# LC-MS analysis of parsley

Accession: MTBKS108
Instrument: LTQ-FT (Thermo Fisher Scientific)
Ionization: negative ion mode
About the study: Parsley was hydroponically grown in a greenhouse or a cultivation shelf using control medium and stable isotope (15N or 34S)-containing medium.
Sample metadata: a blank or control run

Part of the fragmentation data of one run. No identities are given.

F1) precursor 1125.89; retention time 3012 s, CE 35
1063.40 (531), 1115.20 (379), 1125.55 (999)

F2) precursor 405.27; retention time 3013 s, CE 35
172.90 (51), 247.29 (44), 299.04 (68), 308.82 (44), 310.98 (61), 341.29 (248), 346.88 (41), 359.24 (999), 360.13 (63), 370.08 (62), 371.46 (67), 382.05 (76), 387.22 (229), 388.00 (67)

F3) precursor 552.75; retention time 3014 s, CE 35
221.54 (356), 408.14 (237), 456.24 (997), 466.59 (190), 484.34 (346), 492.10 (149), 495.25 (206), 505.13 (205), 506.12 (642), 506.90 (282), 508.32 (397), 509.24 (407), 514.04 (677), 520.39 (175), 526.24 (165), 534.70 (999), 535.41 (319), 543.80 (547)

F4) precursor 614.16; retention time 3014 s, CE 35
495.75 (101), 523.81 (441), 538.94 (246), 543.26 (97), 551.78 (110), 559.61 (266), 565.57 (404), 568.29 (393), 568.89 (459), 577.33 (73), 586.71 (106), 591.83 (111), 593.81 (999), 595.58 (116), 596.72 (554), 597.45 (96), 598.86 (106), 605.42 (79)

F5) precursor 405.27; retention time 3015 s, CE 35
216.56 (108), 293.28 (108), 311.32 (86), 341.37 (140), 359.24 (999), 367.13 (94), 369.43 (170), 370.16 (130), 375.19 (67), 387.05 (237), 387.97 (56)

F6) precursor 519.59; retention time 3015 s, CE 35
242.86 (110), 423.22 (215), 432.11 (135), 445.06 (129), 451.91 (353), 460.64 (450), 473.42 (999), 475.06 (253), 475.95 (279), 477.28 (140), 482.21 (499), 483.03 (368), 484.23 (356), 491.99 (166), 497.34 (785), 500.25 (256), 501.02 (290), 501.92 (882)

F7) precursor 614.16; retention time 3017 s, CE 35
381.86 (280), 500.35 (408), 533.10 (999), 533.99 (248), 542.13 (376), 545.89 (744), 555.82 (219), 566.37 (177), 567.94 (923), 569.83 (356), 574.70 (273), 577.90 (224), 592.58 (155), 594.12 (416), 595.86 (944), 596.98 (414), 605.27 (425), 611.01 (487)

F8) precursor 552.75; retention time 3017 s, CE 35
246.00 (220), 382.27 (254), 413.25 (250), 458.37 (325), 481.33 (297), 481.96 (261), 489.17 (168), 497.12 (527), 506.94 (180), 509.15 (883), 512.95 (220), 516.63 (259), 521.30 (481), 522.32 (214), 525.06 (745), 531.43 (620), 534.14 (999), 534.95 (172)

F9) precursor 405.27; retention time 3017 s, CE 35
261.11 (58), 264.46 (42), 341.44 (458), 359.20 (999), 361.02 (87), 370.10 (105), 387.00 (302)

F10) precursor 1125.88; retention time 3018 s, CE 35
984.21 (371), 1087.03 (999)

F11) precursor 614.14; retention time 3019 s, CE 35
447.73 (133), 517.98 (712), 523.66 (158), 530.74 (203), 535.48 (120), 542.97 (999), 545.97 (588), 567.74 (211), 570.22 (194), 575.91 (140), 578.78 (251), 586.85 (327), 596.08 (728), 596.74 (417), 604.36 (766), 610.76 (115)

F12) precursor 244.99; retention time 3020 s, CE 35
181.01 (999), 185.07 (45), 201.10 (76), 227.14 (157)

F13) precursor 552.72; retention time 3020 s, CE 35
335.15 (67), 364.03 (95), 454.38 (67), 456.21 (433), 462.10 (195), 484.83 (74), 494.72 (665), 498.38 (197), 506.31 (651), 506.99 (999), 509.68 (85), 516.10 (133), 516.90 (223), 530.28 (504), 531.22 (545), 534.38 (564), 535.44 (430), 542.99 (440)

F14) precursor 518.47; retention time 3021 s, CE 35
228.86 (383), 310.82 (227), 330.41 (330), 352.14 (195), 370.24 (220), 427.06 (238), 449.97 (166), 457.06 (536), 471.65 (217), 472.90 (968), 473.91 (365), 475.24 (510), 476.71 (172), 481.97 (999), 483.20 (482), 499.98 (163), 501.01 (547), 509.64 (681)

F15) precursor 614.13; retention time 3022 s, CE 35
517.00 (122), 518.17 (517), 529.55 (56), 534.31 (118), 545.27 (84), 567.64 (311), 568.99 (999), 572.50 (49), 575.40 (402), 577.91 (320), 584.74 (180), 586.80 (447), 595.79 (622), 597.20 (461), 605.34 (438)

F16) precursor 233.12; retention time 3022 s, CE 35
215.16 (999)

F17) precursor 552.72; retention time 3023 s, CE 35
395.24 (172), 456.08 (162), 457.05 (466), 464.06 (121), 479.12 (189), 483.97 (180), 506.09 (241), 508.54 (999), 509.75 (242), 514.40 (115), 516.24 (246), 523.06 (214), 525.26 (144), 533.89 (519), 534.82 (428), 549.75 (119), 550.80 (108), 552.73 (647)

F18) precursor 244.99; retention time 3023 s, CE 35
180.98 (999), 200.99 (54), 227.13 (100)

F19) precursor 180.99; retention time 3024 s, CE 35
97.09 (568), 109.07 (247), 113.02 (313), 137.02 (999), 141.12 (207), 153.84 (105), 163.23 (275), 165.29 (400)

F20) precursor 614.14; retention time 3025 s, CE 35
314.95 (300), 357.32 (829), 487.96 (56), 517.72 (111), 523.67 (116), 527.07 (778), 530.03 (518), 545.49 (98), 547.28 (159), 566.37 (59), 567.64 (385), 569.28 (736), 585.64 (113), 590.70 (68), 595.86 (999), 596.86 (782), 605.75 (743), 613.77 (455)

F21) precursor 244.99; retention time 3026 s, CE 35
180.97 (999), 185.08 (42), 201.08 (41), 227.15 (75)

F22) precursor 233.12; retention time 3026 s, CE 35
215.07 (999)

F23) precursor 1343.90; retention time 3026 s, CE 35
1249.52 (394), 1283.41 (999), 1329.56 (411)

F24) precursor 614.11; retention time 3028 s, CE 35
423.02 (125), 468.00 (180), 505.12 (200), 529.89 (46), 541.71 (128), 545.22 (70), 545.90 (129), 567.99 (999), 570.96 (148), 573.07 (111), 591.46 (303), 596.18 (153), 596.87 (46), 611.96 (50), 613.82 (194)

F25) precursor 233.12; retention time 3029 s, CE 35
215.13 (999)

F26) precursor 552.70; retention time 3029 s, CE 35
221.73 (163), 296.03 (185), 318.83 (400), 372.50 (148), 423.14 (163), 453.42 (179), 456.44 (871), 478.95 (468), 484.37 (279), 489.39 (171), 506.14 (275), 507.94 (184), 508.59 (258), 514.68 (316), 516.84 (772), 534.55 (999), 535.43 (233), 544.35 (368)

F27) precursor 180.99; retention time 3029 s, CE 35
104.93 (62), 110.14 (145), 112.85 (122), 125.87 (65), 136.98 (999), 139.14 (64), 163.12 (145), 163.97 (104)

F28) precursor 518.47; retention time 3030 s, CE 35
174.90 (87), 245.19 (107), 363.22 (217), 367.31 (140), 369.80 (94), 388.30 (154), 429.68 (77), 446.29 (62), 450.20 (484), 472.05 (160), 473.02 (478), 475.97 (67), 482.06 (999), 482.91 (311), 498.25 (118), 499.93 (147), 500.93 (244), 504.13 (167)

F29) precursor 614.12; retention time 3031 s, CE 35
512.91 (999), 523.87 (68), 524.94 (84), 529.17 (244), 538.92 (101), 547.12 (184), 550.18 (65), 567.77 (460), 571.88 (74), 578.65 (83), 584.26 (47), 596.22 (351), 605.38 (372)

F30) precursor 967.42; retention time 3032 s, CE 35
805.80 (235), 807.14 (999), 847.31 (186), 861.23 (393), 885.74 (268)
